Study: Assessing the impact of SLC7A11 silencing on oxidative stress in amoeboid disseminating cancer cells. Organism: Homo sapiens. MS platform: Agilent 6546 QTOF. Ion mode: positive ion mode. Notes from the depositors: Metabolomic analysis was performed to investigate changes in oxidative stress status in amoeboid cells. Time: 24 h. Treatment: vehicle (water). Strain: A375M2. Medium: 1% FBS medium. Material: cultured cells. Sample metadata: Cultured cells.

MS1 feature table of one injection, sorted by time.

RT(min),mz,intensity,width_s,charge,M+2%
3.67,324.058,1.3e4,5,-,-
3.67,444.030,1.2e4,5,-,-
3.67,568.183,1.1e4,7,1,-
3.67,102.054,1.0e4,8,-,-
3.67,399.143,9.9e3,7,1,-
3.67,330.058,8.9e3,7,-,-
3.67,1171.107,8.8e3,4,-,-
3.67,394.929,8.1e3,10,-,-
3.67,778.206,8.0e3,6,-,-
3.67,1193.087,7.7e3,4,-,-
3.67,141.065,7.6e3,6,-,-
3.67,835.262,7.2e3,6,-,-
3.67,116.070,6.9e3,10,-,-
3.67,744.081,6.8e3,4,-,-
3.67,263.145,6.8e3,9,-,-
3.67,198.088,6.7e3,4,-,-
3.67,109.050,6.4e3,7,-,-
3.67,232.082,6.3e3,4,-,-
3.67,978.990,5.5e3,4,-,-
3.69,564.049,3.8e4,5,1,-
3.69,542.067,3.8e4,5,1,-
3.69,152.056,3.0e4,7,-,-
3.69,130.086,2.3e4,5,-,-
3.69,119.035,2.1e4,7,-,-
3.69,214.154,1.9e4,6,-,-
3.69,523.996,1.8e4,7,1,-
3.69,524.056,1.7e4,5,1,-
3.69,565.965,1.4e4,6,1,-
3.69,577.965,1.3e4,5,-,-
3.69,160.133,1.1e4,5,-,-
3.69,211.143,1.0e4,6,-,-
3.69,199.107,8.5e3,5,-,-
3.69,685.281,8.4e3,6,-,-
3.69,466.011,7.6e3,6,-,-
3.69,228.170,7.3e3,6,-,-
3.69,148.060,7.1e3,7,-,-
3.69,547.954,6.9e3,7,-,-
3.69,612.259,6.7e3,5,-,-
3.69,226.154,6.1e3,5,-,-
3.69,593.960,6.0e3,6,-,-
3.69,110.071,5.9e3,9,-,-
3.69,779.154,5.8e3,4,-,-
3.69,113.071,5.7e3,8,-,-
3.70,155.081,3.8e4,7,1,-
3.70,126.054,2.8e4,6,-,-
3.70,369.249,2.2e4,6,1,-
3.70,155.117,2.2e4,6,-,-
3.70,545.977,1.9e4,8,1,-
3.70,110.060,1.8e4,7,-,-
3.70,586.030,1.8e4,5,1,-
3.70,124.075,1.2e4,6,-,-
3.70,343.233,1.2e4,6,-,-
3.70,708.078,1.1e4,6,-,-
3.70,471.999,1.1e4,9,-,-
3.70,357.249,1.0e4,6,-,-
3.70,195.112,1.0e4,5,-,-
3.70,169.133,9.5e3,6,-,-
3.70,862.059,8.8e3,7,-,-
3.70,167.092,8.8e3,5,-,-
3.70,465.982,8.4e3,7,-,-
3.70,286.175,6.8e3,7,-,-
3.70,137.045,6.7e3,4,-,-
3.70,303.238,6.5e3,5,-,-
3.70,884.041,6.2e3,5,-,-
3.70,370.052,5.8e3,6,-,-
3.72,129.138,3.7e4,6,1,-
3.72,313.222,2.1e4,6,1,-
3.72,567.959,1.7e4,9,1,-
3.72,589.914,9.3e3,8,-,-
3.72,294.141,8.9e3,6,-,-
3.72,361.181,8.4e3,7,-,-
3.72,428.285,8.2e3,6,-,-
3.72,100.075,5.9e3,10,-,-
3.74,561.943,8.9e3,9,-,-
3.74,150.077,8.9e3,5,-,-
3.74,583.925,8.8e3,10,-,-
3.74,589.940,8.0e3,8,-,-
3.74,743.894,7.9e3,12,-,-
3.74,235.118,6.8e3,12,-,-
3.75,137.070,2.8e4,11,-,-
3.75,164.929,5.7e3,17,-,-
3.77,281.123,1.2e4,16,-,-
3.77,371.228,9.6e3,11,-,-
3.79,136.931,1.3e4,53,-,-
3.79,120.953,5.9e3,12,-,-
3.80,264.898,1.0e4,56,-,-
3.82,203.052,6.0e3,22,-,-
3.84,348.939,7.2e3,14,-,-
3.85,145.049,3.0e4,5,-,-
3.85,144.101,2.9e4,7,1,-
3.85,162.112,1.0e4,15,-,-
3.85,224.906,7.8e3,43,-,-
3.87,242.916,2.6e4,45,-,-
3.87,150.054,2.0e4,7,1,-
3.87,420.856,1.5e4,136,-,-
3.87,370.920,6.3e3,11,-,-
3.89,232.954,6.6e3,19,-,-
3.89,122.059,5.7e3,6,-,-
3.89,462.843,5.6e3,46,-,-
3.90,210.131,1.1e4,8,-,-
3.90,195.112,1.1e4,9,-,-
3.90,280.091,8.9e3,24,-,-
3.90,209.137,6.0e3,7,-,-
3.92,226.154,1.0e4,7,-,-
3.92,405.207,7.1e3,7,-,-
3.92,418.875,6.1e3,12,-,-
3.95,272.171,8.7e3,10,-,-
3.95,442.838,6.6e3,74,-,-
3.97,236.909,6.5e3,12,-,-
4.00,440.860,6.9e3,92,-,-
4.04,352.873,5.9e3,54,-,-
4.07,318.898,6.6e3,57,-,-
4.09,218.889,1.1e4,77,-,-
4.09,274.896,5.8e3,58,-,-
4.14,200.929,2.4e4,225,-,-
4.17,398.874,2.0e4,219,-,-
4.17,268.916,8.6e3,45,-,-
4.25,334.863,5.8e3,58,-,-
4.25,236.909,5.6e3,21,-,-
4.27,436.821,5.6e3,125,-,-
4.32,418.872,6.3e3,19,-,-
4.35,426.990,5.8e3,27,-,-
4.37,136.061,1.5e4,25,-,-
4.37,112.050,8.5e3,28,-,-
4.37,450.017,7.4e3,17,-,-
4.39,376.906,6.1e3,9,-,-
4.40,428.036,1.0e4,19,-,-
4.44,214.927,1.2e4,49,-,-
4.44,258.881,1.1e4,64,-,-
4.54,302.891,1.8e4,52,-,-
4.54,510.826,8.3e3,45,-,-
4.54,282.892,6.1e3,39,-,-
4.55,380.868,8.3e3,44,-,-
4.55,574.835,5.8e3,52,-,-
4.57,110.008,5.9e3,33,-,-
4.59,450.810,7.9e3,70,-,-
4.59,200.937,6.6e3,218,-,-
4.60,298.869,9.6e3,48,-,-
4.60,196.916,9.2e3,24,-,-
4.60,356.883,7.6e3,45,-,-
4.60,314.878,5.5e3,25,-,-
4.62,239.966,9.4e3,45,-,-
4.64,121.050,1.6e4,57,-,-
4.64,228.923,1.2e4,46,-,-
4.64,456.826,8.9e3,111,-,-
4.64,102.943,8.6e3,59,-,-
4.65,246.934,3.8e4,44,-,-
4.65,294.141,1.3e4,14,-,-
4.65,130.086,1.3e4,8,-,-
4.70,318.007,8.2e3,5,-,-
4.70,360.938,7.1e3,6,-,-
4.70,162.049,6.8e3,4,-,-
4.72,331.996,1.6e4,5,-,-
4.72,353.978,1.0e4,5,-,-
4.72,140.067,9.7e3,5,-,-
4.72,339.989,7.1e3,6,-,-
4.72,382.920,7.1e3,6,-,-
4.72,246.064,5.8e3,4,-,-
4.74,412.861,2.5e4,210,-,-
4.74,100.990,1.3e4,8,-,-
4.74,240.921,1.1e4,10,-,-
4.74,340.270,1.0e4,6,-,-
4.74,418.878,8.3e3,83,-,-
4.74,348.069,6.3e3,5,-,-
4.74,334.923,6.0e3,5,-,-
4.74,414.850,5.8e3,11,-,-
4.75,220.934,3.6e4,71,-,-
4.75,290.960,3.3e4,7,-,-
4.75,195.112,3.1e4,6,1,-
4.75,304.949,2.8e4,8,-,-
4.75,281.123,2.4e4,11,1,-
4.75,326.930,2.2e4,10,-,-
4.75,202.924,1.9e4,118,-,-
4.75,434.844,1.6e4,129,-,-
4.75,262.965,1.5e4,7,-,-
4.75,348.912,1.5e4,12,-,-
4.75,258.144,1.3e4,6,-,-
4.75,241.117,1.1e4,6,-,-
4.75,219.017,1.1e4,6,-,-
4.75,312.942,1.0e4,7,-,-
4.75,113.008,1.0e4,10,-,-
4.75,135.003,8.9e3,9,-,-
4.75,374.915,7.8e3,6,-,-
4.75,240.999,6.4e3,6,-,-
4.75,174.991,6.1e3,6,-,-
4.75,418.938,6.0e3,8,-,-
4.75,300.912,5.7e3,9,-,-
4.75,139.023,5.7e3,5,-,-
4.77,110.975,2.5e4,8,-,-
4.77,128.985,2.3e4,8,-,-
4.77,288.971,1.8e4,8,1,-
4.77,411.946,1.5e4,7,-,-
4.77,375.976,1.4e4,7,-,-
4.77,453.317,1.3e4,15,-,-
4.77,123.055,1.3e4,16,-,-
4.77,328.907,1.0e4,8,-,-
4.77,235.118,1.0e4,11,-,-
4.77,433.928,8.2e3,6,-,-
4.77,396.892,7.5e3,16,-,-
4.77,565.928,5.7e3,8,-,-
